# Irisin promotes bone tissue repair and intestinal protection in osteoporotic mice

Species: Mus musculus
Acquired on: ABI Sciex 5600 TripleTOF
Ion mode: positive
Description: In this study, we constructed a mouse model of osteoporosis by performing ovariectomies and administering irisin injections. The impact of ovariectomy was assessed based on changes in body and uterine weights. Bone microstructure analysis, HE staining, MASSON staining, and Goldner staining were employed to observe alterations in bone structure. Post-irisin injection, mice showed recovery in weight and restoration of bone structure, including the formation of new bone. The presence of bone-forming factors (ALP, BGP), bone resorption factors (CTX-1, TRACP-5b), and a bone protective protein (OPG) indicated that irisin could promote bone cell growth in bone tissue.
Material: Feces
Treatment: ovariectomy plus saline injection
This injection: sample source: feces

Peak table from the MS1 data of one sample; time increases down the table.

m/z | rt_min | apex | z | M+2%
196.0973 | 2.42 | 3.7e6 | - | -
180.1023 | 2.42 | 2.6e6 | - | -
181.0975 | 2.42 | 1.4e6 | - | -
165.0550 | 2.42 | 1.3e6 | - | -
269.1139 | 2.42 | 1.1e6 | - | -
183.0656 | 2.42 | 8.8e5 | - | -
145.0844 | 2.43 | 8.1e6 | - | -
310.1481 | 2.43 | 7.7e6 | 1 | 6
251.1761 | 2.43 | 1.7e6 | - | -
343.1995 | 2.43 | 1.7e6 | - | -
398.1930 | 2.43 | 1.6e6 | - | -
179.1547 | 2.43 | 1.1e6 | - | -
192.0694 | 2.43 | 1.0e6 | - | -
293.1502 | 2.45 | 3.8e6 | 1 | -
237.1603 | 2.45 | 3.0e6 | 1 | -
262.1194 | 2.45 | 2.2e6 | - | -
276.1814 | 2.45 | 1.6e6 | - | -
283.0755 | 2.45 | 1.5e6 | - | -
306.1376 | 2.45 | 1.3e6 | - | -
261.1241 | 2.45 | 1.3e6 | - | -
354.2030 | 2.45 | 1.2e6 | - | -
307.2025 | 2.45 | 1.0e6 | - | -
143.0397 | 2.45 | 9.4e5 | - | -
344.2288 | 2.46 | 6.0e6 | 1 | -
349.1843 | 2.46 | 4.4e6 | 1 | -
327.2019 | 2.46 | 3.4e6 | 1 | -
306.1916 | 2.46 | 1.7e6 | - | -
325.1766 | 2.46 | 1.4e6 | - | -
274.1115 | 2.46 | 1.1e6 | - | -
345.2142 | 2.46 | 1.1e6 | - | -
613.3245 | 2.46 | 8.8e5 | - | -
313.1051 | 2.47 | 3.8e6 | - | -
174.1128 | 2.47 | 2.7e6 | - | -
183.1132 | 2.47 | 2.6e6 | - | -
307.1771 | 2.47 | 1.8e6 | - | -
306.1458 | 2.47 | 1.7e6 | - | -
276.1350 | 2.47 | 1.4e6 | - | -
289.1765 | 2.47 | 1.1e6 | - | -
246.1706 | 2.48 | 4.0e6 | - | -
318.2030 | 2.48 | 2.7e6 | - | -
256.0644 | 2.48 | 1.5e6 | - | -
168.1134 | 2.48 | 1.4e6 | - | -
339.1670 | 2.48 | 9.6e5 | - | -
220.0609 | 2.48 | 9.1e5 | - | -
215.0819 | 2.49 | 1.9e6 | - | -
407.2402 | 2.49 | 1.4e6 | - | -
167.0818 | 2.49 | 1.4e6 | - | -
394.2348 | 2.49 | 9.4e5 | - | -
240.0330 | 2.49 | 9.3e5 | - | -
359.2294 | 2.49 | 9.2e5 | - | -
166.0502 | 2.49 | 9.0e5 | - | -
265.1553 | 2.51 | 7.4e6 | 1 | -
332.2186 | 2.51 | 2.0e6 | 1 | -
363.1641 | 2.51 | 1.9e6 | - | -
260.1500 | 2.51 | 1.7e6 | - | -
358.2080 | 2.51 | 1.6e6 | - | -
326.1715 | 2.52 | 4.0e6 | - | -
288.1924 | 2.52 | 4.0e6 | 1 | -
266.1756 | 2.52 | 3.9e6 | - | -
273.1816 | 2.52 | 2.8e6 | - | -
261.0876 | 2.52 | 2.4e6 | - | -
139.0868 | 2.52 | 1.7e6 | - | -
346.1980 | 2.52 | 1.0e6 | - | -
227.0343 | 2.52 | 1.0e6 | - | -
334.1771 | 2.52 | 1.0e6 | - | -
394.2559 | 2.52 | 9.2e5 | - | -
164.5341 | 2.53 | 4.4e6 | 2 | -
230.0430 | 2.53 | 3.3e6 | 1 | -
302.2081 | 2.53 | 3.1e6 | 1 | -
172.5203 | 2.53 | 3.0e6 | 2 | -
173.5395 | 2.53 | 1.8e6 | - | -
305.1502 | 2.53 | 1.3e6 | - | -
599.3914 | 2.53 | 1.2e6 | - | -
346.1769 | 2.54 | 5.6e6 | 1 | -
217.0977 | 2.54 | 5.5e6 | 1 | -
370.2346 | 2.54 | 3.8e6 | - | -
232.1548 | 2.54 | 1.2e6 | - | -
191.1546 | 2.54 | 1.2e6 | - | -
347.1244 | 2.54 | 1.1e6 | - | -
372.1873 | 2.54 | 9.0e5 | - | -
506.1931 | 2.55 | 7.1e6 | 1 | -
319.2022 | 2.55 | 3.9e6 | 1 | -
328.2239 | 2.55 | 1.8e6 | - | -
299.1972 | 2.55 | 9.1e5 | - | -
425.1927 | 2.56 | 3.7e6 | 1 | -
495.2975 | 2.56 | 3.1e6 | 1 | -
185.1288 | 2.56 | 2.6e6 | - | -
360.2137 | 2.56 | 1.7e6 | - | -
355.2236 | 2.56 | 1.4e6 | - | -
327.1720 | 2.56 | 1.3e6 | - | -
475.2083 | 2.56 | 1.2e6 | - | -
204.1599 | 2.56 | 1.1e6 | - | -
151.0756 | 2.56 | 1.0e6 | - | -
220.1702 | 2.56 | 9.7e5 | - | -
284.1711 | 2.56 | 9.2e5 | - | -
276.1271 | 2.56 | 8.9e5 | - | -
388.2551 | 2.58 | 6.0e6 | 1 | -
393.2108 | 2.58 | 4.1e6 | 1 | -
272.1863 | 2.58 | 2.6e6 | - | -
371.2285 | 2.58 | 2.3e6 | - | -
269.1503 | 2.58 | 2.0e6 | - | -
278.1863 | 2.58 | 9.5e5 | - | -
234.1706 | 2.59 | 2.6e6 | - | -
236.1651 | 2.59 | 2.0e6 | - | -
229.0977 | 2.59 | 1.7e6 | - | -
192.0658 | 2.59 | 1.7e6 | - | -
342.0700 | 2.59 | 1.1e6 | - | -
315.1672 | 2.59 | 1.1e6 | - | -
377.1462 | 2.60 | 6.2e6 | 1 | -
262.1193 | 2.60 | 2.0e6 | - | -
274.2019 | 2.60 | 1.2e6 | - | -
349.2243 | 2.60 | 9.4e5 | - | -
225.1491 | 2.60 | 9.0e5 | - | -
207.1385 | 2.60 | 8.6e5 | - | -
239.1395 | 2.61 | 1.7e6 | - | -
407.1902 | 2.61 | 1.6e6 | - | -
402.2348 | 2.61 | 1.3e6 | - | -
240.1235 | 2.62 | 2.3e6 | - | -
446.2398 | 2.62 | 1.6e6 | - | -
371.1973 | 2.62 | 1.4e6 | - | -
273.0624 | 2.62 | 1.0e6 | - | -
244.1186 | 2.62 | 1.0e6 | - | -
352.1876 | 2.62 | 8.8e5 | - | -
441.2246 | 2.62 | 8.7e5 | - | -
324.1925 | 2.64 | 3.0e6 | - | -
232.1031 | 2.64 | 1.7e6 | - | -
307.2387 | 2.64 | 1.7e6 | - | -
225.0730 | 2.64 | 1.5e6 | - | -
275.1397 | 2.64 | 1.4e6 | - | -
319.1661 | 2.64 | 1.2e6 | - | -
380.1827 | 2.64 | 9.7e5 | - | -
194.1544 | 2.65 | 2.7e6 | - | -
456.1714 | 2.65 | 1.7e6 | 1 | -
307.1660 | 2.65 | 1.5e6 | - | -
356.2185 | 2.65 | 1.3e6 | - | -
317.1394 | 2.65 | 1.2e6 | - | -
360.2392 | 2.65 | 1.0e6 | - | -
113.0965 | 2.66 | 6.4e6 | 1 | -
304.1664 | 2.66 | 2.1e6 | - | -
366.2034 | 2.66 | 1.2e6 | - | -
288.1716 | 2.66 | 1.1e6 | - | -
155.1545 | 2.66 | 8.9e5 | - | -
421.1696 | 2.66 | 8.9e5 | - | -
432.2815 | 2.67 | 4.0e6 | 1 | -
437.2373 | 2.67 | 2.8e6 | 1 | -
302.1508 | 2.67 | 2.1e6 | 1 | -
415.2554 | 2.67 | 1.4e6 | - | -
456.2139 | 2.67 | 1.0e6 | - | -
394.1983 | 2.67 | 9.3e5 | - | -
300.2177 | 2.68 | 6.9e6 | 1 | -
350.2078 | 2.68 | 3.7e6 | 2 | -
248.2227 | 2.68 | 1.1e6 | - | -
493.2821 | 2.68 | 9.4e5 | - | -
323.1972 | 2.68 | 8.6e5 | - | -
330.2396 | 2.70 | 2.8e6 | 1 | -
442.2711 | 2.70 | 2.5e6 | 1 | -
245.0961 | 2.70 | 1.5e6 | - | -
336.1924 | 2.70 | 1.5e6 | - | -
328.1983 | 2.70 | 1.2e6 | - | -
251.1649 | 2.71 | 8.3e6 | 1 | -
233.1542 | 2.71 | 2.5e6 | - | -
289.1190 | 2.71 | 2.4e6 | 1 | -
300.2652 | 2.71 | 1.9e6 | - | -
227.1760 | 2.71 | 1.1e6 | - | -
195.0914 | 2.71 | 1.1e6 | - | -
209.1541 | 2.72 | 1.6e6 | - | -
283.2024 | 2.72 | 1.4e6 | - | -
451.2166 | 2.72 | 9.5e5 | - | -
446.2609 | 2.72 | 8.8e5 | - | -
211.1334 | 2.73 | 5.7e6 | 1 | 9
158.1179 | 2.73 | 2.9e6 | - | -
332.2190 | 2.73 | 1.9e6 | - | -
144.1021 | 2.73 | 1.7e6 | - | -
175.1122 | 2.73 | 1.4e6 | - | -
231.0870 | 2.73 | 1.3e6 | - | -
342.2033 | 2.73 | 1.1e6 | - | -
197.0812 | 2.73 | 9.0e5 | - | -
360.1933 | 2.73 | 8.9e5 | - | -
279.1711 | 2.75 | 5.7e6 | 1 | -
133.1015 | 2.75 | 4.7e6 | 1 | -
354.1460 | 2.75 | 2.1e6 | - | -
347.1245 | 2.76 | 1.5e6 | - | -
114.0918 | 2.77 | 8.0e6 | 1 | -
306.1820 | 2.77 | 3.6e6 | - | -
302.2083 | 2.77 | 2.6e6 | 1 | -
164.1438 | 2.77 | 2.1e6 | - | -
316.2239 | 2.77 | 2.0e6 | - | -
476.3079 | 2.77 | 2.0e6 | - | -
481.2633 | 2.77 | 1.5e6 | - | -
256.1914 | 2.77 | 1.4e6 | - | -
303.1347 | 2.77 | 1.2e6 | - | -
459.2816 | 2.77 | 9.1e5 | - | -
275.1033 | 2.77 | 8.5e5 | - | -
333.1342 | 2.78 | 3.5e6 | 1 | -
250.1808 | 2.78 | 1.6e6 | - | -
316.1219 | 2.78 | 1.2e6 | - | -
346.2347 | 2.78 | 9.8e5 | - | -
321.1453 | 2.78 | 8.6e5 | - | -
381.1918 | 2.80 | 3.3e6 | 1 | -
460.2549 | 2.80 | 1.4e6 | 1 | -
355.2238 | 2.80 | 1.2e6 | - | -
204.1247 | 2.80 | 1.1e6 | - | -
338.2083 | 2.80 | 1.1e6 | - | -
231.1708 | 2.80 | 1.1e6 | - | -
351.2541 | 2.81 | 1.5e6 | - | -
303.1921 | 2.81 | 9.8e5 | - | -
374.2290 | 2.81 | 9.6e5 | - | -
258.1708 | 2.81 | 8.5e5 | - | -
321.2181 | 2.82 | 5.1e6 | 1 | -
232.1549 | 2.82 | 1.3e6 | - | -
178.0866 | 2.83 | 2.3e6 | - | -
372.2230 | 2.83 | 1.3e6 | - | -
94.0456 | 2.83 | 1.3e6 | - | -
342.2396 | 2.83 | 1.0e6 | - | -
253.1804 | 2.83 | 9.5e5 | - | -
302.1972 | 2.83 | 9.0e5 | - | -
520.3336 | 2.84 | 1.1e6 | - | -
205.1703 | 2.84 | 1.1e6 | - | -
287.1397 | 2.86 | 3.0e6 | 1 | -
364.2236 | 2.86 | 1.3e6 | - | -
439.1870 | 2.86 | 1.1e6 | - | -
380.2187 | 2.87 | 5.4e6 | 1 | -
344.2552 | 2.87 | 4.1e6 | - | -
474.2349 | 2.87 | 9.6e5 | - | -
184.0973 | 2.88 | 4.6e6 | 1 | -
301.1553 | 2.88 | 1.6e6 | - | -
213.1489 | 2.88 | 1.1e6 | - | -
331.1912 | 2.88 | 1.0e6 | - | -
333.1896 | 2.88 | 9.7e5 | - | -
275.1397 | 2.89 | 6.2e6 | 1 | -
182.1292 | 2.89 | 4.1e6 | - | -
363.1557 | 2.89 | 2.7e6 | 1 | -
311.2071 | 2.89 | 1.2e6 | - | -
335.1610 | 2.89 | 9.0e5 | - | -
174.0553 | 2.90 | 6.0e6 | 1 | -
251.1758 | 2.90 | 3.3e6 | 1 | -
318.1821 | 2.90 | 2.7e6 | - | -
156.5366 | 2.90 | 1.7e6 | - | -
331.1186 | 2.90 | 1.4e6 | - | -
164.5229 | 2.90 | 1.2e6 | - | -
313.1078 | 2.90 | 9.7e5 | - | -
278.1029 | 2.90 | 8.8e5 | - | -
165.5419 | 2.90 | 8.6e5 | - | -
209.1176 | 2.92 | 5.1e6 | 1 | -
191.1070 | 2.92 | 1.5e6 | - | -
241.1915 | 2.92 | 1.0e6 | - | -
251.1648 | 2.93 | 2.2e6 | - | -
374.2086 | 2.93 | 8.5e5 | - | -
164.0709 | 2.94 | 8.9e6 | 1 | -
325.1766 | 2.94 | 8.5e6 | 1 | -
136.0759 | 2.94 | 3.3e6 | - | -
397.3069 | 2.94 | 1.8e6 | 1 | -
357.2152 | 2.94 | 1.4e6 | 2 | -
208.0972 | 2.94 | 1.2e6 | - | -
124.0759 | 2.94 | 1.1e6 | - | -
201.5707 | 2.94 | 9.3e5 | - | -
165.0913 | 2.95 | 1.4e6 | - | -
345.1433 | 2.95 | 9.3e5 | - | -
309.2179 | 2.97 | 1.2e6 | - | -
126.0915 | 2.97 | 1.1e6 | - | -
418.2341 | 2.98 | 1.1e6 | - | -
366.2031 | 2.98 | 1.1e6 | - | -
642.8703 | 2.98 | 1.0e6 | 2 | -
263.1395 | 2.99 | 1.4e6 | - | -
170.1178 | 3.00 | 3.5e6 | - | -
188.1284 | 3.00 | 2.9e6 | - | -
245.1389 | 3.00 | 2.2e6 | - | -
355.2335 | 3.00 | 1.8e6 | - | -
250.1806 | 3.00 | 1.4e6 | - | -
225.1126 | 3.00 | 1.3e6 | - | -
377.2163 | 3.00 | 1.3e6 | - | -
265.1914 | 3.00 | 1.2e6 | - | -
179.1069 | 3.00 | 1.0e6 | - | -
243.1233 | 3.00 | 1.0e6 | - | -
123.0443 | 3.02 | 3.0e6 | - | -
314.2809 | 3.02 | 2.1e6 | - | -
260.1862 | 3.02 | 1.9e6 | - | -
307.1117 | 3.02 | 1.9e6 | - | -
219.1545 | 3.02 | 1.3e6 | - | -
637.2876 | 3.02 | 1.2e6 | 1 | -
210.1491 | 3.02 | 9.7e5 | - | -
186.1129 | 3.03 | 5.4e6 | 1 | -
477.2719 | 3.03 | 2.4e6 | 1 | -
178.1593 | 3.03 | 2.3e6 | - | -
211.1570 | 3.03 | 2.1e6 | 2 | -
421.3069 | 3.03 | 1.9e6 | 1 | -
202.1515 | 3.03 | 1.6e6 | - | -
335.2336 | 3.03 | 1.5e6 | - | -
350.2081 | 3.03 | 1.3e6 | - | -
330.2644 | 3.03 | 1.2e6 | - | -
378.2393 | 3.04 | 1.8e6 | - | -
291.1959 | 3.05 | 6.2e6 | 1 | -
402.2648 | 3.05 | 3.0e6 | 1 | -
327.2173 | 3.05 | 2.2e6 | 1 | -
201.0961 | 3.05 | 1.5e6 | - | -
157.0862 | 3.05 | 1.2e6 | - | -
345.2279 | 3.05 | 1.1e6 | - | -
309.2067 | 3.07 | 8.8e6 | 1 | -
141.0547 | 3.07 | 3.8e6 | - | -
687.2706 | 3.07 | 2.4e6 | 1 | -
155.1068 | 3.07 | 1.8e6 | - | -
385.2207 | 3.07 | 1.6e6 | - | -
349.0827 | 3.07 | 1.2e6 | - | -
304.1584 | 3.07 | 8.9e5 | - | -
252.1600 | 3.08 | 2.2e6 | - | -
421.2418 | 3.08 | 1.6e6 | - | -
297.2222 | 3.08 | 9.6e5 | - | -
211.1443 | 3.09 | 1.5e6 | - | -
235.1081 | 3.10 | 6.3e6 | 1 | -
319.1658 | 3.10 | 2.0e6 | - | -
495.1655 | 3.10 | 1.9e6 | 1 | -
399.2598 | 3.10 | 1.5e6 | - | -
266.1079 | 3.10 | 1.2e6 | - | -
245.1862 | 3.10 | 1.1e6 | - | -
286.2018 | 3.12 | 1.7e6 | - | -
334.1192 | 3.12 | 1.6e6 | 1 | -
358.2705 | 3.12 | 1.1e6 | - | -
172.1333 | 3.12 | 1.1e6 | - | -
336.2284 | 3.12 | 1.0e6 | - | -
347.2226 | 3.13 | 4.1e6 | - | -
371.1277 | 3.13 | 4.0e6 | - | -
212.0920 | 3.13 | 1.1e6 | - | -
319.1293 | 3.13 | 1.1e6 | - | -
292.1912 | 3.13 | 1.1e6 | - | -
354.2185 | 3.14 | 8.5e6 | 1 | -
164.0708 | 3.14 | 8.3e6 | - | -
329.2118 | 3.14 | 7.3e6 | 1 | -
146.0602 | 3.14 | 5.9e6 | 1 | -
430.2443 | 3.14 | 5.2e6 | 1 | -
689.2853 | 3.14 | 4.2e6 | 1 | -
321.1814 | 3.14 | 1.2e6 | - | -
322.2019 | 3.14 | 9.0e5 | - | -
307.1657 | 3.15 | 5.1e6 | 1 | -
413.3020 | 3.15 | 1.8e6 | 1 | -
222.0765 | 3.15 | 1.7e6 | - | -
246.0800 | 3.15 | 9.8e5 | - | -
167.1180 | 3.15 | 8.6e5 | - | -
331.1183 | 3.16 | 3.6e6 | 1 | -
331.1911 | 3.16 | 9.1e5 | - | -
422.2903 | 3.16 | 9.1e5 | - | -
289.1550 | 3.18 | 6.2e6 | 1 | -
291.1708 | 3.18 | 2.9e6 | 1 | -
208.0971 | 3.18 | 2.1e6 | - | -
154.0864 | 3.18 | 9.5e5 | - | -
214.1077 | 3.19 | 3.7e6 | 1 | -
465.2679 | 3.19 | 2.0e6 | - | -
443.2863 | 3.19 | 1.6e6 | - | -
245.1752 | 3.19 | 1.4e6 | - | -
460.3122 | 3.19 | 1.3e6 | - | -
120.0446 | 3.20 | 3.5e6 | - | -
168.1021 | 3.20 | 3.5e6 | - | -
548.2047 | 3.20 | 2.8e6 | 1 | -
153.0548 | 3.20 | 2.7e6 | - | -
245.1023 | 3.20 | 2.6e6 | - | -
138.0550 | 3.20 | 1.5e6 | - | -
437.1716 | 3.20 | 1.1e6 | - | -
306.1737 | 3.20 | 1.1e6 | - | -
273.1237 | 3.21 | 2.7e6 | 1 | -
373.1430 | 3.21 | 1.2e6 | - | -
232.0972 | 3.21 | 1.1e6 | - | -
305.1168 | 3.21 | 8.8e5 | - | -
177.0549 | 3.23 | 8.3e6 | 1 | -
176.0708 | 3.23 | 1.8e6 | - | -
365.2539 | 3.23 | 1.2e6 | - | -
635.3085 | 3.23 | 1.2e6 | - | -
183.0654 | 3.24 | 9.8e5 | - | -
395.2911 | 3.25 | 6.6e6 | 1 | -
504.3385 | 3.25 | 2.0e6 | 1 | -
255.1594 | 3.25 | 1.9e6 | - | -
273.1699 | 3.25 | 1.8e6 | - | -
509.2941 | 3.25 | 1.7e6 | 1 | -
279.2070 | 3.25 | 1.7e6 | - | -
487.3123 | 3.25 | 1.3e6 | - | -
300.1810 | 3.25 | 1.2e6 | - | -
393.2750 | 3.25 | 1.1e6 | - | -
220.1370 | 3.25 | 9.9e5 | - | -
278.2119 | 3.25 | 9.9e5 | - | -
237.1964 | 3.25 | 9.4e5 | - | -
247.1080 | 3.26 | 2.1e6 | - | -
349.2489 | 3.26 | 2.0e6 | - | -
466.2919 | 3.26 | 1.9e6 | - | -
637.3239 | 3.26 | 1.3e6 | 1 | -
286.2380 | 3.26 | 1.3e6 | - | -
249.1488 | 3.26 | 1.2e6 | - | -
392.2548 | 3.26 | 8.6e5 | - | -
158.1177 | 3.28 | 1.4e6 | - | -
273.1601 | 3.28 | 1.0e6 | - | -
385.1433 | 3.29 | 8.1e6 | 1 | -
309.1810 | 3.29 | 2.1e6 | 1 | -
156.0769 | 3.29 | 1.4e6 | - | -
377.1968 | 3.29 | 1.2e6 | - | -
475.3385 | 3.29 | 8.8e5 | - | -
207.1858 | 3.30 | 2.3e6 | - | -
215.1280 | 3.30 | 1.4e6 | - | -
133.0649 | 3.30 | 1.1e6 | - | -
466.2627 | 3.31 | 3.9e6 | 1 | -
502.2838 | 3.31 | 3.0e6 | 1 | -
484.2738 | 3.31 | 3.0e6 | 1 | -
205.0862 | 3.31 | 2.2e6 | - | -
149.0598 | 3.31 | 1.6e6 | - | -
